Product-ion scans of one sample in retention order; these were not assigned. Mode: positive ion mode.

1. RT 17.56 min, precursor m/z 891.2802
mz=875.076 int=1000
mz=873.497 int=74
mz=801.122 int=292
mz=800.119 int=62
mz=799.228 int=45
mz=787.103 int=132
mz=785.999 int=51
mz=713.030 int=231
mz=712.134 int=76
mz=711.172 int=48
mz=639.115 int=44
mz=537.001 int=46
mz=221.956 int=57
mz=221.073 int=150

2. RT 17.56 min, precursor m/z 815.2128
mz=811.546 int=269
mz=797.576 int=547
mz=796.582 int=1000
mz=727.106 int=292
mz=711.487 int=292
mz=676.805 int=265
mz=653.065 int=318
mz=585.020 int=312
mz=558.856 int=257
mz=535.792 int=269
mz=488.179 int=278
mz=406.724 int=267
mz=391.988 int=260
mz=380.653 int=296
mz=276.760 int=235
mz=110.970 int=289
mz=107.064 int=341
mz=98.941 int=252

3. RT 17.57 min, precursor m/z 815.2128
mz=799.041 int=1000
mz=797.618 int=127
mz=796.561 int=144
mz=757.551 int=42
mz=725.005 int=879
mz=711.093 int=158
mz=637.058 int=219
mz=563.151 int=47
mz=415.016 int=52
mz=221.118 int=110

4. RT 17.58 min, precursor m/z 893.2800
mz=876.936 int=1000
mz=875.453 int=170
mz=836.194 int=80
mz=835.132 int=55
mz=816.177 int=140
mz=803.005 int=256
mz=802.157 int=106
mz=789.133 int=159
mz=788.061 int=69
mz=715.785 int=70
mz=715.015 int=104
mz=713.186 int=181
mz=701.244 int=128
mz=638.979 int=122
mz=632.318 int=59
mz=627.252 int=73
mz=604.659 int=105
mz=548.460 int=58
mz=537.002 int=92
mz=503.354 int=86
mz=492.922 int=90
mz=428.503 int=56
mz=283.014 int=51
mz=280.933 int=86
mz=223.154 int=64
mz=222.010 int=98
mz=220.982 int=383
mz=207.925 int=106

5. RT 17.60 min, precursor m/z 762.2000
mz=431.087 int=127
mz=430.088 int=54
mz=429.090 int=76
mz=361.025 int=55
mz=359.029 int=93
mz=357.067 int=815
mz=356.070 int=486
mz=355.069 int=1000
mz=343.015 int=162
mz=342.018 int=75
mz=341.016 int=154
mz=301.058 int=141
mz=300.062 int=107
mz=299.061 int=289
mz=287.007 int=110
mz=286.010 int=74
mz=285.009 int=250
mz=283.049 int=295
mz=282.051 int=263
mz=281.051 int=581
mz=268.996 int=96
mz=267.999 int=86
mz=266.999 int=214
mz=225.047 int=182
mz=224.064 int=182
mz=223.064 int=636
mz=207.033 int=114
mz=149.044 int=70

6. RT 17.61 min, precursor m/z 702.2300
mz=373.101 int=52
mz=371.103 int=61
mz=357.067 int=1000
mz=356.070 int=474
mz=355.069 int=843
mz=343.014 int=63
mz=301.058 int=93
mz=300.063 int=82
mz=299.061 int=111
mz=287.007 int=179
mz=286.008 int=117
mz=285.009 int=274
mz=283.048 int=228
mz=282.051 int=144
mz=281.051 int=347
mz=268.995 int=131
mz=268.000 int=89
mz=266.998 int=204
mz=225.046 int=94
mz=224.064 int=57
mz=223.063 int=262
mz=149.045 int=132
mz=147.065 int=57

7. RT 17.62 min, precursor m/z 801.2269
mz=785.080 int=375
mz=783.489 int=387
mz=765.351 int=325
mz=742.632 int=118
mz=740.466 int=131
mz=726.957 int=109
mz=716.508 int=102
mz=712.884 int=1000
mz=697.003 int=134
mz=683.386 int=201
mz=681.457 int=105
mz=664.656 int=130
mz=663.769 int=118
mz=656.818 int=158
mz=652.703 int=143
mz=641.401 int=107
mz=639.139 int=572
mz=624.943 int=112
mz=623.041 int=253
mz=613.398 int=111
mz=549.742 int=268
mz=534.779 int=240
mz=504.054 int=188
mz=503.129 int=177
mz=431.028 int=128
mz=430.105 int=153
mz=295.144 int=136
mz=221.053 int=258

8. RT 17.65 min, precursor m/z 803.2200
mz=786.599 int=440
mz=785.596 int=619
mz=768.434 int=327
mz=749.533 int=340
mz=745.375 int=616
mz=743.541 int=587
mz=742.402 int=1000
mz=741.464 int=765
mz=719.101 int=646
mz=718.111 int=860
mz=715.214 int=278
mz=712.993 int=233
mz=700.896 int=312
mz=685.096 int=249
mz=684.345 int=257
mz=670.352 int=424
mz=667.351 int=257
mz=640.952 int=848
mz=623.945 int=256
mz=601.266 int=503
mz=589.264 int=223
mz=564.329 int=551
mz=556.472 int=206
mz=553.250 int=445
mz=413.107 int=421
mz=384.980 int=855
mz=283.153 int=273
mz=205.949 int=209

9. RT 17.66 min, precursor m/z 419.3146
mz=293.062 int=377
mz=275.017 int=1000
mz=273.865 int=45
mz=148.914 int=477
mz=126.993 int=679
mz=71.046 int=77

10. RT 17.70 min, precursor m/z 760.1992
mz=429.088 int=115
mz=371.101 int=67
mz=359.028 int=67
mz=355.070 int=1000
mz=341.017 int=168
mz=299.061 int=234
mz=285.009 int=175
mz=281.051 int=483
mz=266.999 int=173
mz=225.043 int=115
mz=223.064 int=446
mz=207.032 int=75

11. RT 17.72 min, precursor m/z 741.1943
mz=725.021 int=1000
mz=723.839 int=49
mz=651.047 int=40
mz=637.089 int=168
mz=562.986 int=131
mz=221.023 int=90

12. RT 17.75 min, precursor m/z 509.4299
mz=478.326 int=341
mz=357.265 int=92
mz=356.230 int=1000
mz=154.065 int=334
mz=123.040 int=59

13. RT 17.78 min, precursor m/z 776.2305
mz=759.524 int=1000
mz=758.563 int=133
mz=757.571 int=567
mz=740.915 int=258
mz=740.121 int=158
mz=738.116 int=106
mz=718.541 int=228
mz=717.584 int=149
mz=716.174 int=184
mz=715.247 int=170
mz=691.637 int=411
mz=690.817 int=814
mz=688.542 int=136
mz=677.283 int=131
mz=671.681 int=166
mz=642.292 int=146
mz=640.762 int=188
mz=627.269 int=257
mz=591.440 int=432
mz=590.281 int=228
mz=582.180 int=130
mz=524.113 int=181
mz=502.989 int=162
mz=441.222 int=207
mz=429.038 int=244
mz=371.065 int=364
mz=369.999 int=231
mz=354.938 int=214

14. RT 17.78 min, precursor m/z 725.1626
mz=475.003 int=278
mz=460.950 int=451
mz=415.037 int=132
mz=400.984 int=115
mz=359.028 int=120
mz=355.070 int=130
mz=344.975 int=61
mz=341.017 int=287
mz=326.966 int=78
mz=299.061 int=115
mz=285.010 int=62
mz=281.051 int=219
mz=266.998 int=55
mz=239.095 int=190
mz=225.043 int=253
mz=221.084 int=1000
mz=207.032 int=183
mz=167.055 int=60
mz=149.045 int=661
mz=147.065 int=390

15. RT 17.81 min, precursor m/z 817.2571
mz=800.477 int=1000
mz=799.588 int=578
mz=798.667 int=400
mz=797.826 int=62
mz=781.224 int=78
mz=773.556 int=130
mz=762.614 int=70
mz=759.456 int=251
mz=757.588 int=115
mz=732.109 int=220
mz=728.699 int=72
mz=705.596 int=64
mz=688.070 int=247
mz=681.625 int=92
mz=674.422 int=63
mz=670.621 int=61
mz=669.821 int=320
mz=652.587 int=65
mz=624.061 int=77
mz=601.587 int=60
mz=558.309 int=318
mz=557.083 int=182
mz=542.318 int=318
mz=541.396 int=263
mz=536.973 int=92
mz=465.354 int=88
mz=328.150 int=173
mz=327.175 int=440

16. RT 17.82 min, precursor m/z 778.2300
mz=765.451 int=80
mz=762.127 int=151
mz=761.520 int=404
mz=760.895 int=354
mz=760.122 int=234
mz=743.750 int=1000
mz=741.964 int=271
mz=731.407 int=192
mz=721.309 int=418
mz=719.881 int=103
mz=715.290 int=101
mz=693.134 int=387
mz=677.994 int=112
mz=660.531 int=141
mz=654.858 int=117
mz=646.554 int=141
mz=642.696 int=158
mz=636.727 int=200
mz=633.805 int=84
mz=562.483 int=136
mz=537.449 int=100
mz=531.441 int=158
mz=504.019 int=168
mz=449.087 int=174
mz=429.252 int=96
mz=294.190 int=82
mz=281.273 int=97
mz=237.225 int=141

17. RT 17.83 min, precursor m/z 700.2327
mz=429.088 int=86
mz=371.101 int=69
mz=359.028 int=142
mz=355.069 int=1000
mz=341.017 int=318
mz=299.061 int=175
mz=297.082 int=47
mz=285.010 int=181
mz=281.051 int=342
mz=266.999 int=152
mz=225.042 int=57
mz=223.064 int=208
mz=149.045 int=64

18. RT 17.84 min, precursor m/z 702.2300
mz=431.086 int=72
mz=429.086 int=51
mz=361.026 int=139
mz=360.026 int=46
mz=359.028 int=112
mz=357.067 int=1000
mz=356.070 int=501
mz=355.069 int=845
mz=343.015 int=311
mz=342.018 int=146
mz=341.018 int=273
mz=301.058 int=92
mz=300.062 int=74
mz=299.061 int=195
mz=297.083 int=44
mz=287.007 int=134
mz=286.010 int=87
mz=285.009 int=166
mz=283.048 int=252
mz=282.051 int=129
mz=281.051 int=325
mz=268.998 int=116
mz=267.999 int=44
mz=266.998 int=151
mz=225.054 int=95
mz=224.064 int=84
mz=223.064 int=284
mz=149.045 int=74

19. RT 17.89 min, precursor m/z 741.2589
mz=725.011 int=1000
mz=637.055 int=141
mz=562.964 int=116
mz=221.074 int=58

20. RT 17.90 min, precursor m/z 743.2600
mz=727.229 int=1000
mz=726.584 int=86
mz=725.560 int=142
mz=708.584 int=41
mz=658.995 int=81
mz=657.675 int=58
mz=656.805 int=42
mz=653.192 int=77
mz=639.144 int=148
mz=638.542 int=110
mz=493.820 int=48
mz=473.282 int=54
mz=222.082 int=42

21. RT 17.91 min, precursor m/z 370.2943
mz=370.290 int=908
mz=353.096 int=69
mz=339.213 int=78
mz=217.195 int=67
mz=199.100 int=361
mz=154.139 int=438
mz=138.998 int=57
mz=123.971 int=45
mz=122.994 int=1000
mz=98.010 int=75
mz=81.063 int=105

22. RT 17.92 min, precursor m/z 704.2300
mz=686.483 int=89
mz=523.128 int=198
mz=522.043 int=112
mz=521.051 int=89
mz=449.097 int=868
mz=448.050 int=646
mz=447.009 int=969
mz=446.147 int=190
mz=445.296 int=112
mz=433.148 int=304
mz=432.038 int=133
mz=431.009 int=208
mz=375.061 int=434
mz=374.037 int=453
mz=373.017 int=1000
mz=372.191 int=262
mz=371.094 int=236
mz=359.087 int=218
mz=358.046 int=138
mz=357.111 int=437
mz=356.021 int=161
mz=355.082 int=165
mz=301.092 int=134
mz=283.024 int=70
mz=226.055 int=69
mz=224.998 int=137
mz=224.187 int=116
mz=223.044 int=118

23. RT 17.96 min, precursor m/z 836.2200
mz=819.431 int=86
mz=818.572 int=86
mz=801.161 int=107
mz=800.422 int=54
mz=748.353 int=48
mz=729.069 int=1000
mz=727.998 int=158
mz=727.350 int=68
mz=712.943 int=579
mz=655.121 int=55
mz=651.546 int=70
mz=639.054 int=72

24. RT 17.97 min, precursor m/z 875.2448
mz=866.182 int=268
mz=858.502 int=910
mz=857.622 int=1000
mz=856.588 int=471
mz=854.910 int=216
mz=824.618 int=189
mz=818.210 int=743
mz=816.852 int=706
mz=815.698 int=530
mz=806.164 int=244
mz=790.823 int=235
mz=789.627 int=583
mz=784.255 int=207
mz=770.999 int=897
mz=759.658 int=257
mz=757.149 int=615
mz=713.543 int=340
mz=699.854 int=318
mz=692.497 int=202
mz=684.084 int=266
mz=683.000 int=355
mz=680.782 int=280
mz=613.420 int=307
mz=597.607 int=432
mz=595.049 int=224
mz=587.970 int=226
mz=508.728 int=427
mz=331.362 int=184

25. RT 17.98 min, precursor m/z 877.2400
mz=860.534 int=472
mz=859.607 int=911
mz=856.059 int=304
mz=847.419 int=194
mz=840.230 int=470
mz=839.321 int=416
mz=834.441 int=300
mz=833.549 int=207
mz=832.764 int=510
mz=828.185 int=457
mz=819.314 int=1000
mz=817.808 int=491
mz=795.480 int=273
mz=792.225 int=404
mz=790.049 int=417
mz=788.892 int=495
mz=788.232 int=295
mz=779.587 int=216
mz=756.532 int=555
mz=740.147 int=498
mz=654.414 int=198
mz=619.749 int=475
mz=605.389 int=187
mz=594.529 int=209
mz=558.579 int=430
mz=407.285 int=470
mz=356.440 int=246
mz=324.818 int=268

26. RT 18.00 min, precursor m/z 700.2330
mz=429.088 int=86
mz=371.102 int=74
mz=359.028 int=140
mz=355.070 int=1000
mz=341.018 int=295
mz=299.062 int=170
mz=285.010 int=161
mz=281.051 int=346
mz=266.999 int=161
mz=225.042 int=53
mz=223.064 int=197
mz=149.045 int=47

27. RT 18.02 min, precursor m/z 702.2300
mz=534.614 int=65
mz=371.103 int=101
mz=361.027 int=131
mz=360.026 int=101
mz=359.029 int=155
mz=357.067 int=1000
mz=356.071 int=558
mz=355.069 int=960
mz=343.018 int=256
mz=342.014 int=136
mz=341.016 int=273
mz=331.037 int=71
mz=301.060 int=113
mz=300.061 int=132
mz=299.061 int=92
mz=287.007 int=101
mz=286.011 int=127
mz=285.010 int=240
mz=283.049 int=266
mz=282.050 int=169
mz=281.051 int=507
mz=268.994 int=84
mz=267.000 int=123
mz=225.054 int=66
mz=225.043 int=65
mz=224.062 int=118
mz=223.064 int=327
mz=149.044 int=130

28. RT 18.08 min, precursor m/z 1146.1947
mz=1128.801 int=525
mz=1088.376 int=802
mz=1083.389 int=1000
mz=1064.393 int=682
mz=1061.557 int=960
mz=1027.666 int=929
mz=1010.015 int=335
mz=1003.145 int=174
mz=1001.445 int=522
mz=976.810 int=759
mz=972.741 int=196
mz=966.268 int=360
mz=952.584 int=331
mz=946.482 int=864
mz=924.520 int=603
mz=847.751 int=932
mz=605.636 int=776

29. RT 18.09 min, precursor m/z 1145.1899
mz=1127.380 int=1000
mz=1126.552 int=407
mz=1120.489 int=242
mz=1087.392 int=144
mz=1086.719 int=310
mz=1082.100 int=170
mz=1060.001 int=454
mz=1053.653 int=138
mz=1013.173 int=115
mz=1009.632 int=185
mz=1009.019 int=523
mz=944.490 int=172
mz=888.388 int=224
mz=813.555 int=166
mz=757.470 int=321
mz=539.169 int=209
mz=508.203 int=473
mz=488.774 int=118

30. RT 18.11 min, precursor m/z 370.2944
mz=339.330 int=70
mz=247.246 int=46
mz=216.956 int=56
mz=199.079 int=224
mz=154.179 int=421
mz=123.058 int=1000
mz=98.072 int=129
mz=81.069 int=83

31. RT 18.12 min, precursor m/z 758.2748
mz=429.089 int=192
mz=415.035 int=49
mz=371.102 int=52
mz=359.029 int=296
mz=355.069 int=1000
mz=341.017 int=697
mz=299.061 int=119
mz=285.009 int=170
mz=281.051 int=304
mz=266.999 int=141
mz=225.042 int=95
mz=223.064 int=140
mz=221.084 int=95
mz=207.032 int=68
mz=149.045 int=98
mz=147.066 int=69

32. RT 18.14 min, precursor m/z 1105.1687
mz=1089.007 int=125
mz=1088.328 int=73
mz=1071.020 int=839
mz=1070.133 int=185
mz=1054.979 int=831
mz=1040.966 int=185
mz=998.991 int=1000
mz=998.319 int=312
mz=997.034 int=79
mz=982.757 int=479
mz=981.568 int=56
mz=966.795 int=778
mz=952.931 int=153
mz=892.886 int=164
mz=879.023 int=68

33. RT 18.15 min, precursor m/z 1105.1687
mz=1070.102 int=1000
mz=1069.338 int=188
mz=1054.857 int=46
mz=1054.009 int=583
mz=1053.090 int=81
mz=1039.948 int=158
mz=998.682 int=63
mz=997.956 int=784
mz=997.032 int=167
mz=981.946 int=423
mz=981.269 int=89
mz=980.321 int=71
mz=966.020 int=521
mz=965.123 int=93
mz=951.941 int=52
mz=891.985 int=47
mz=877.830 int=64

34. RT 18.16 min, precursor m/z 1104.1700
mz=1086.799 int=56
mz=1069.030 int=1000
mz=1052.950 int=903
mz=1039.012 int=83
mz=997.781 int=83
mz=996.998 int=576
mz=996.396 int=88
mz=980.979 int=346
mz=978.967 int=68
mz=964.916 int=737
mz=950.890 int=98
mz=890.920 int=75
mz=877.029 int=92

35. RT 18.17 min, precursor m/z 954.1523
mz=742.974 int=291
mz=728.922 int=1000
mz=712.894 int=68
mz=668.955 int=223
mz=654.903 int=420
mz=640.851 int=75
mz=608.988 int=99
mz=594.937 int=481
mz=534.970 int=364
mz=475.004 int=57
mz=460.951 int=361
mz=418.996 int=53
mz=400.984 int=320
mz=359.029 int=53
mz=344.976 int=103
mz=341.018 int=134
mz=326.966 int=117
mz=299.061 int=76
mz=285.010 int=57
mz=281.051 int=193
mz=225.043 int=99
mz=221.084 int=301
mz=207.033 int=62
mz=149.045 int=565
mz=147.065 int=285

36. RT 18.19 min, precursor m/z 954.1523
mz=937.037 int=64
mz=936.381 int=48
mz=920.879 int=200
mz=918.929 int=171
mz=904.907 int=1000
mz=846.878 int=76
mz=830.911 int=326
mz=816.886 int=164

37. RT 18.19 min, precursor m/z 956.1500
mz=744.976 int=287
mz=743.984 int=112
mz=730.921 int=1000
mz=729.924 int=239
mz=728.932 int=119
mz=670.954 int=163
mz=656.900 int=380
mz=655.903 int=154
mz=654.896 int=112
mz=610.981 int=108
mz=596.935 int=348
mz=595.933 int=121
mz=594.941 int=194
mz=536.969 int=223
mz=535.971 int=93
mz=534.969 int=122
mz=462.949 int=242
mz=461.949 int=103
mz=460.949 int=215
mz=402.981 int=187
mz=401.983 int=77
mz=400.985 int=161
mz=341.020 int=101
mz=299.062 int=97
mz=281.051 int=201
mz=221.084 int=262
mz=149.045 int=638
mz=147.066 int=370

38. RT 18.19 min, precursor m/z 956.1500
mz=938.973 int=107
mz=938.182 int=52
mz=923.136 int=169
mz=921.025 int=206
mz=906.944 int=1000
mz=848.924 int=81
mz=833.085 int=361
mz=832.051 int=65
mz=818.949 int=179

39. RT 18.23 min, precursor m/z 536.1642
mz=415.037 int=483
mz=359.029 int=74
mz=344.977 int=108
mz=341.018 int=167
mz=326.966 int=131
mz=299.062 int=470
mz=281.051 int=1000
mz=223.064 int=93
mz=221.085 int=133
mz=149.045 int=371
mz=147.066 int=202

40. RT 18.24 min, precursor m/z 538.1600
mz=505.107 int=70
mz=417.035 int=834
mz=416.037 int=144
mz=415.036 int=113
mz=361.026 int=100
mz=346.974 int=144
mz=344.976 int=67
mz=343.016 int=214
mz=342.018 int=60
mz=341.018 int=95
mz=328.964 int=184
mz=326.965 int=75
mz=301.059 int=446
mz=300.062 int=198
mz=299.061 int=415
mz=283.049 int=1000
mz=282.052 int=423
mz=281.051 int=865
mz=225.059 int=66
mz=223.066 int=122
mz=222.085 int=50
mz=221.084 int=156
mz=167.055 int=51
mz=151.042 int=171
mz=150.044 int=59
mz=149.062 int=98
mz=149.045 int=603
mz=147.066 int=338

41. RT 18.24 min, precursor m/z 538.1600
mz=521.105 int=1000
mz=520.197 int=106
mz=505.072 int=455
mz=504.181 int=45
mz=283.077 int=171
mz=282.096 int=61
mz=281.094 int=126

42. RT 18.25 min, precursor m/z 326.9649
mz=284.972 int=120
mz=283.219 int=225
mz=267.204 int=214
mz=266.235 int=156
mz=257.167 int=79
mz=253.284 int=181
mz=251.166 int=858
mz=247.277 int=163
mz=245.105 int=114
mz=240.115 int=78
mz=239.264 int=483
mz=231.283 int=91
mz=215.155 int=762
mz=205.222 int=354
mz=197.245 int=89
mz=163.094 int=231
mz=152.085 int=221
mz=151.194 int=93
mz=147.102 int=175
mz=135.151 int=99
mz=132.862 int=805
mz=128.911 int=176
mz=127.098 int=343
mz=113.069 int=150
mz=111.053 int=370
mz=104.032 int=142
mz=89.112 int=1000
mz=85.035 int=76

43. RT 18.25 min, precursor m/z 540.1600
mz=419.033 int=716
mz=418.035 int=200
mz=417.034 int=221
mz=348.970 int=82
mz=346.974 int=103
mz=345.013 int=112
mz=343.016 int=143
mz=330.961 int=79
mz=329.963 int=69
mz=328.963 int=115
mz=303.057 int=191
mz=302.060 int=148
mz=301.059 int=444
mz=300.062 int=147
mz=299.061 int=137
mz=285.045 int=390
mz=284.048 int=355
mz=283.048 int=1000
mz=282.052 int=269
mz=281.051 int=304
mz=225.060 int=80
mz=223.079 int=122
mz=221.085 int=75
mz=151.042 int=334
mz=150.044 int=117
mz=149.062 int=148
mz=149.045 int=417
mz=147.066 int=210

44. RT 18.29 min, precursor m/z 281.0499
mz=267.089 int=970
mz=264.952 int=1000
mz=263.286 int=699
mz=255.155 int=59
mz=253.210 int=309
mz=251.219 int=83
mz=225.282 int=161
mz=223.041 int=132
mz=207.145 int=831
mz=206.010 int=305
mz=204.951 int=91
mz=193.077 int=68
mz=168.158 int=131
mz=166.156 int=85
mz=161.207 int=74
mz=151.086 int=253
mz=149.973 int=92
mz=113.150 int=83
mz=63.010 int=76

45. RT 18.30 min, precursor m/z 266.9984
mz=258.930 int=308
mz=257.855 int=163
mz=250.035 int=558
mz=249.194 int=1000
mz=248.055 int=275
mz=232.287 int=274
mz=208.252 int=193
mz=195.185 int=456
mz=191.926 int=126
mz=177.113 int=247
mz=176.112 int=915
mz=168.873 int=237
mz=165.121 int=75
mz=145.172 int=302
mz=142.140 int=169
mz=140.107 int=222
mz=135.096 int=284
mz=129.899 int=237
mz=128.872 int=366
mz=126.100 int=168
mz=109.048 int=127
mz=102.071 int=292
mz=95.091 int=164
mz=84.047 int=98

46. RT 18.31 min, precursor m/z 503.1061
mz=415.037 int=539
mz=359.029 int=122
mz=344.976 int=296
mz=341.018 int=258
mz=326.966 int=363
mz=299.062 int=484
mz=281.051 int=1000
mz=239.095 int=57
mz=221.084 int=271
mz=167.055 int=69
mz=149.045 int=823
mz=147.066 int=442

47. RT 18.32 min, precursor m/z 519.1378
mz=415.037 int=201
mz=359.030 int=68
mz=344.977 int=161
mz=341.018 int=151
mz=326.966 int=203
mz=299.062 int=525
mz=281.051 int=1000
mz=225.042 int=41
mz=223.064 int=68
mz=221.084 int=137
mz=149.045 int=512
mz=147.066 int=275

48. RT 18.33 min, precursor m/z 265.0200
mz=255.898 int=50
mz=248.906 int=306
mz=247.042 int=1000
mz=238.044 int=124
mz=219.216 int=120
mz=207.038 int=119
mz=206.194 int=878
mz=143.030 int=99
mz=139.097 int=93
mz=132.176 int=118
mz=109.086 int=61
mz=98.010 int=125

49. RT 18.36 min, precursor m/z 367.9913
mz=351.016 int=221
mz=350.245 int=1000
mz=349.293 int=325
mz=346.297 int=458
mz=332.181 int=284
mz=327.181 int=627
mz=325.353 int=549
mz=321.256 int=134
mz=308.782 int=190
mz=308.171 int=196
mz=305.044 int=521
mz=297.298 int=478
mz=283.886 int=92
mz=226.151 int=168
mz=218.105 int=165
mz=198.999 int=198
mz=193.241 int=188
mz=152.182 int=247
mz=96.917 int=232

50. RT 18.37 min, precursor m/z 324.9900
mz=324.987 int=1000
mz=309.964 int=7

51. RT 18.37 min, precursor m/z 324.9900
mz=306.171 int=285
mz=283.243 int=948
mz=282.265 int=525
mz=280.241 int=225
mz=279.258 int=799
mz=209.167 int=800
mz=184.217 int=173
mz=111.135 int=499
mz=83.105 int=1000

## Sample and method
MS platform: LTQ Velos ETD
Study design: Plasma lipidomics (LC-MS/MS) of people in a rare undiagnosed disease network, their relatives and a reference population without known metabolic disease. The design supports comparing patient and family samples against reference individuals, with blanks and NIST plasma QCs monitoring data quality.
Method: LC-MS/MS lipidomics positive mode
Run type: blank
Study: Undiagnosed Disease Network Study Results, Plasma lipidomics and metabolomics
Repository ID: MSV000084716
